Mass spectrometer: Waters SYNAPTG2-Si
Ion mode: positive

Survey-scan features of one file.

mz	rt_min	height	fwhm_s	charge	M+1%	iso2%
284.136	4.87	3.2e4	4	1	10	-
300.125	4.92	2.9e4	4	-	-	-
138.071	4.92	2.2e4	5	1	5	3
259.124	4.96	5.6e4	6	3	61	-
329.158	4.96	3.9e4	5	2	25	-
389.178	4.96	2.9e4	5	1	2	-
176.091	4.96	2.8e4	5	1	7	-
300.637	4.96	2.1e4	5	2	28	-
302.103	4.96	2.0e4	5	1	13	-
160.076	4.97	1.0e5	4	1	12	-
263.148	4.97	8.6e4	5	1	8	-
482.221	4.97	1.2e4	5	1	16	-
174.073	4.99	3.1e4	6	1	8	-
329.136	5.01	4.0e4	5	-	-	-
370.670	5.12	7.4e4	7	-	-	-
292.067	5.12	3.5e4	4	1	17	5
370.422	5.14	7.8e4	6	2	59	-
493.556	5.14	3.7e4	6	3	85	-
371.168	5.14	2.4e4	4	-	-	-
435.194	5.14	2.2e4	5	3	66	-
200.089	5.14	1.9e4	5	1	10	-
310.116	5.16	1.3e4	4	1	11	-
184.143	5.24	1.7e4	4	1	11	-
379.173	5.24	1.6e4	4	2	24	-
461.180	5.29	6.1e4	4	1	16	3
150.055	5.31	5.1e4	4	1	6	-
370.417	5.36	3.5e4	8	2	36	-
370.668	5.36	2.8e4	7	-	-	-
299.126	5.41	1.1e5	5	1	21	2
233.091	5.41	1.4e4	4	1	9	-
271.131	5.41	1.3e4	4	-	-	-
379.171	5.43	2.4e4	5	2	35	-
253.118	5.43	1.3e4	4	3	34	-
144.047	5.48	1.3e4	5	1	5	4
214.091	5.52	1.1e5	6	-	-	-
196.079	5.52	3.4e4	5	1	14	4
215.091	5.52	2.1e4	5	-	-	-
170.129	5.56	6.0e4	5	1	7	-
381.170	5.58	1.2e4	5	2	28	-
254.162	5.60	1.1e5	4	1	10	1
173.079	5.61	4.4e4	58	1	5	-
122.096	5.61	3.8e4	4	1	8	-
166.073	5.65	2.6e4	4	1	6	-
336.071	5.65	1.8e4	5	1	10	-
298.116	5.65	1.4e4	4	-	-	-
320.097	5.65	1.2e4	4	-	-	-
378.123	5.67	7.1e4	5	1	23	6
192.139	5.67	3.2e4	5	1	12	-
360.112	5.67	1.7e4	5	1	20	8
377.125	5.67	1.5e4	5	-	-	-
146.059	5.67	1.3e4	5	1	9	-
263.148	5.68	1.0e5	5	1	9	1
259.456	5.68	4.5e4	5	-	-	-
176.091	5.68	3.8e4	5	1	5	-
329.158	5.68	2.3e4	6	2	24	-
302.104	5.68	2.1e4	5	1	13	-
300.637	5.68	1.8e4	5	2	24	-
388.189	5.70	3.0e5	4	2	58	-
389.181	5.70	9.0e4	5	1	2	-
259.125	5.70	6.8e4	6	-	-	-
388.409	5.70	3.4e4	5	-	-	-
389.678	5.70	1.5e4	4	-	-	-
395.167	5.70	1.4e4	5	1	12	-
329.136	5.72	2.8e4	4	-	-	-
235.048	5.73	1.4e4	47	1	7	-
244.202	5.75	2.8e4	4	1	10	-
340.152	5.75	2.4e4	4	1	14	4
151.061	5.77	6.3e4	5	1	5	-
305.088	5.77	1.7e4	5	1	11	-
321.062	5.79	3.4e4	5	1	9	6
120.080	5.87	2.6e4	5	1	7	-
279.095	5.94	1.6e4	161	-	-	-
250.094	5.96	2.1e4	4	1	10	-
138.091	6.05	2.3e4	5	-	-	-
269.125	6.07	1.7e4	10	-	-	-
302.198	6.11	3.7e4	4	1	14	-
351.187	6.14	1.2e4	4	1	18	5
328.140	6.16	2.8e4	8	1	13	-
326.149	6.17	1.2e5	4	1	22	-
194.104	6.17	5.6e4	4	-	-	-
310.131	6.17	3.3e4	9	1	13	2
137.046	6.17	1.2e4	5	1	4	3
186.092	6.19	9.5e4	4	-	-	-
214.108	6.24	2.0e5	5	-	-	-
213.107	6.24	9.9e4	4	-	-	-
215.108	6.24	5.6e4	4	-	-	-
170.096	6.24	5.6e4	5	1	10	-
196.092	6.24	2.6e4	4	1	8	-
230.110	6.24	2.5e4	4	-	-	-
267.134	6.31	2.7e5	17	-	-	-
268.131	6.31	1.3e5	8	-	-	-
269.125	6.31	4.7e4	6	1	7	1
124.086	6.31	1.3e4	7	1	5	-
309.104	6.33	3.0e4	6	2	42	-
313.141	6.35	6.7e4	4	1	13	-
288.082	6.45	5.7e4	5	-	-	-
287.582	6.45	3.3e4	5	-	-	-
288.580	6.45	3.1e4	5	2	41	-
324.157	6.48	3.1e4	4	1	11	-
343.308	6.52	1.0e5	5	1	16	1
